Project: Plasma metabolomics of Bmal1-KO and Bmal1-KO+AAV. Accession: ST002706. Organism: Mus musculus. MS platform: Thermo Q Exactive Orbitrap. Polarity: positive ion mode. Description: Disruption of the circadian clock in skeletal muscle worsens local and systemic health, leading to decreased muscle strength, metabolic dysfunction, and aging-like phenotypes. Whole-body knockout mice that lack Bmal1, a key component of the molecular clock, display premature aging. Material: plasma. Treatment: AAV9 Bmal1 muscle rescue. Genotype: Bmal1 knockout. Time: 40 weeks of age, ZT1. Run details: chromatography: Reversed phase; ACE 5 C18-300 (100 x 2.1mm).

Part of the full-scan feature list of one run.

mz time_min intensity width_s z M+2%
394.873 0.70 6.0e6 2 1 15
378.899 0.70 5.9e6 2 1 8
462.860 0.70 5.0e6 2 1 17
310.912 0.70 4.4e6 2 1 8
326.886 0.70 4.3e6 2 1 15
206.885 0.70 3.1e6 2 - -
478.834 0.70 3.1e6 2 1 21
410.847 0.70 3.0e6 2 1 25
362.925 0.70 2.8e6 2 1 2
342.859 0.70 2.0e6 2 1 22
290.846 0.70 1.6e6 2 - -
614.809 0.70 1.1e6 2 1 28
122.924 0.70 4.7e7 3 1 15
384.844 0.71 2.0e6 1 - -
368.870 0.71 2.0e6 1 1 36
452.831 0.71 1.8e6 1 - -
436.857 0.71 1.4e6 1 - -
468.805 0.71 1.3e6 1 - -
400.818 0.71 1.2e6 1 - -
232.896 0.71 1.7e7 2 1 39
248.870 0.71 1.7e7 2 1 46
216.922 0.71 7.2e6 1 1 32
316.857 0.71 1.1e6 1 - -
268.838 0.71 1.1e6 2 - -
264.843 0.71 1.3e7 2 1 53
374.815 0.71 1.2e6 1 - -
206.893 0.72 1.3e6 2 - -
222.867 0.72 4.8e6 2 - -
224.864 0.72 3.4e6 2 - -
238.841 0.72 7.1e6 2 - -
80.948 0.72 6.6e6 3 - -
240.838 0.72 5.4e6 2 - -
82.945 0.72 2.2e6 3 - -
242.836 0.72 1.4e6 2 - -
96.922 0.73 1.9e7 3 - -
98.919 0.73 7.3e6 3 - -
298.796 0.73 1.5e6 2 - -
296.799 0.73 1.3e6 2 - -
112.896 0.73 1.0e8 3 - -
114.893 0.73 5.8e7 3 - -
254.815 0.73 9.6e6 2 1 86
207.050 0.73 1.1e6 2 - -
216.014 0.73 4.0e6 1 1 7
200.040 0.73 2.4e6 1 - -
258.809 0.73 2.3e6 2 - -
314.770 0.73 1.5e6 2 - -
231.988 0.73 1.4e6 1 - -
312.773 0.73 1.3e6 2 - -
116.891 0.74 7.2e6 2 - -
219.082 0.74 1.7e6 1 - -
235.056 0.74 1.6e6 1 - -
197.100 0.74 1.1e6 1 - -
213.074 0.74 1.1e6 1 - -
244.786 0.74 2.6e6 2 - -
246.783 0.74 3.1e6 2 - -
186.828 0.74 2.3e6 2 - -
188.825 0.74 2.1e6 2 - -
320.715 0.74 1.9e6 2 - -
318.718 0.74 1.3e6 2 - -
248.781 0.74 1.3e6 2 - -
170.854 0.75 5.9e6 3 - -
172.851 0.75 4.3e6 3 - -
304.742 0.75 3.9e6 2 - -
288.768 0.75 3.0e6 2 - -
302.744 0.75 2.6e6 2 - -
306.739 0.75 2.3e6 2 - -
286.770 0.75 2.1e6 2 - -
290.765 0.75 1.7e6 2 - -
422.656 0.75 1.4e6 1 - -
420.658 0.75 1.4e6 1 - -
322.713 0.75 1.3e6 2 - -
362.700 0.75 1.3e6 1 - -
436.632 0.75 1.2e6 1 - -
438.630 0.75 1.2e6 1 - -
174.848 0.75 1.1e6 3 - -
156.076 0.75 3.9e7 1 1 -
147.112 0.75 1.9e7 1 1 -
194.032 0.75 8.9e6 1 1 7
116.071 0.75 5.5e6 1 - -
110.071 0.75 2.6e6 1 - -
126.102 0.75 2.3e6 1 - -
228.812 0.75 1.6e6 3 - -
272.794 0.75 1.4e6 1 - -
161.128 0.75 2.3e7 1 1 -
175.118 0.75 1.4e7 2 1 2
178.058 0.75 6.9e6 1 1 -
201.933 0.75 3.2e6 2 - -
205.117 0.75 2.6e6 2 1 -
242.113 0.75 2.3e6 1 - -
230.809 0.75 1.9e6 3 - -
154.880 0.75 1.7e6 3 - -
212.838 0.75 1.6e6 2 - -
184.108 0.75 1.5e6 1 - -
129.102 0.75 1.3e6 1 - -
156.877 0.75 1.2e6 3 - -
214.836 0.75 1.8e6 2 - -
193.982 0.75 1.6e6 2 - -
185.959 0.76 5.0e6 2 - -
261.010 0.76 4.2e6 4 - -
276.984 0.76 2.5e6 2 1 38
207.013 0.76 2.5e6 3 - -
163.977 0.76 2.0e6 3 - -
191.040 0.76 1.6e6 3 - -
126.022 0.76 1.5e7 2 - -
148.003 0.76 5.1e6 2 1 5
189.159 0.76 4.2e6 2 1 -
203.052 0.77 3.7e8 3 1 1
147.076 0.77 5.5e7 2 1 1
169.058 0.77 3.9e7 2 1 1
90.055 0.77 3.5e7 2 1 -
130.050 0.77 2.3e7 2 1 -
192.074 0.77 6.4e6 2 1 -
151.047 0.77 4.2e6 2 1 2
208.048 0.77 3.4e6 2 1 12
372.101 0.77 2.1e6 3 - -
219.026 0.77 2.0e8 4 1 7
383.115 0.77 4.1e7 2 1 3
185.032 0.77 3.0e7 2 1 7
85.029 0.77 2.3e7 2 1 -
97.029 0.77 2.3e7 2 1 -
120.065 0.77 1.4e7 2 1 -
134.044 0.77 1.3e7 2 1 -
270.118 0.77 3.6e6 2 1 3
152.031 0.77 3.6e6 2 1 -
88.040 0.77 3.1e6 2 1 -
167.021 0.77 1.6e6 2 1 -
205.067 0.77 1.2e6 2 - -
170.092 0.77 3.0e7 2 1 1
127.039 0.77 2.2e7 2 1 1
145.049 0.77 2.1e7 2 1 -
325.112 0.77 1.3e7 2 1 3
163.060 0.77 5.0e6 2 1 -
132.065 0.77 3.9e6 2 1 -
109.028 0.77 3.4e6 2 1 -
102.055 0.77 1.7e6 2 - -
99.044 0.78 1.3e6 2 1 -
144.065 0.78 3.7e6 2 - -
198.097 0.78 1.3e6 2 - -
223.092 0.79 7.3e6 2 1 -
241.102 0.79 4.3e6 1 - -
391.101 0.79 2.3e6 2 1 -
407.074 0.79 2.2e6 2 1 8
361.121 0.79 2.1e6 2 1 -
230.809 0.80 1.2e6 2 - -
263.007 0.80 1.2e6 4 1 -
112.896 0.80 1.6e7 3 - -
181.058 0.80 1.2e7 2 1 1
114.893 0.80 8.5e6 3 - -
197.032 0.80 6.4e6 2 1 8
131.081 0.80 4.8e6 3 1 -
299.170 0.80 3.2e6 2 1 -
263.084 0.80 1.9e6 2 1 -
198.123 0.80 1.8e6 2 1 -
214.836 0.80 1.1e6 2 - -
280.091 0.80 2.7e7 2 1 1
296.065 0.80 2.5e7 3 1 7
159.076 0.80 1.6e7 4 1 -
258.109 0.80 4.8e6 3 1 2
148.060 0.80 1.8e6 4 1 -
245.074 0.80 1.2e6 2 - -
121.072 0.81 6.2e7 2 1 -
261.048 0.81 1.3e6 3 - -
122.027 0.81 1.1e6 3 - -
243.037 0.82 7.1e6 4 - -
177.086 0.82 1.6e6 3 - -
280.993 0.82 1.3e6 3 1 16
83.022 0.82 2.3e7 2 1 -
214.058 0.82 1.5e7 2 1 7
198.085 0.82 9.2e6 2 1 -
104.071 0.82 6.6e6 3 1 -
265.019 0.82 3.1e6 3 1 7
249.045 0.82 1.8e6 3 1 -
302.974 0.82 1.1e6 3 - -
98.996 0.82 2.6e6 3 - -
236.040 0.83 1.9e6 2 1 7
146.081 0.83 1.8e6 3 - -
118.061 0.83 1.3e6 2 - -
143.118 0.83 2.1e6 1 1 -
187.107 0.83 1.1e6 2 1 -
176.102 0.84 1.2e7 3 1 -
166.053 0.84 1.4e6 2 - -
156.042 0.84 3.1e7 1 1 7
205.081 0.84 1.9e7 3 1 1
140.068 0.84 1.8e7 2 1 -
115.037 0.84 9.1e6 2 1 -
227.063 0.84 8.8e6 4 1 -
257.146 0.85 2.2e7 1 1 1
273.120 0.85 6.2e6 1 1 7
235.164 0.85 6.1e6 1 1 -
217.055 0.85 2.4e6 2 1 -
173.092 0.85 1.6e8 2 1 1
195.073 0.85 1.9e7 2 1 1
145.097 0.85 1.6e7 2 1 -
211.047 0.85 1.2e7 2 1 7
233.029 0.85 4.7e6 3 1 8
249.003 0.85 2.3e6 3 1 15
367.157 0.85 1.1e6 2 1 -
118.086 0.86 2.1e8 3 1 -
197.007 0.86 3.3e6 3 1 8
203.015 0.86 3.2e6 3 1 -
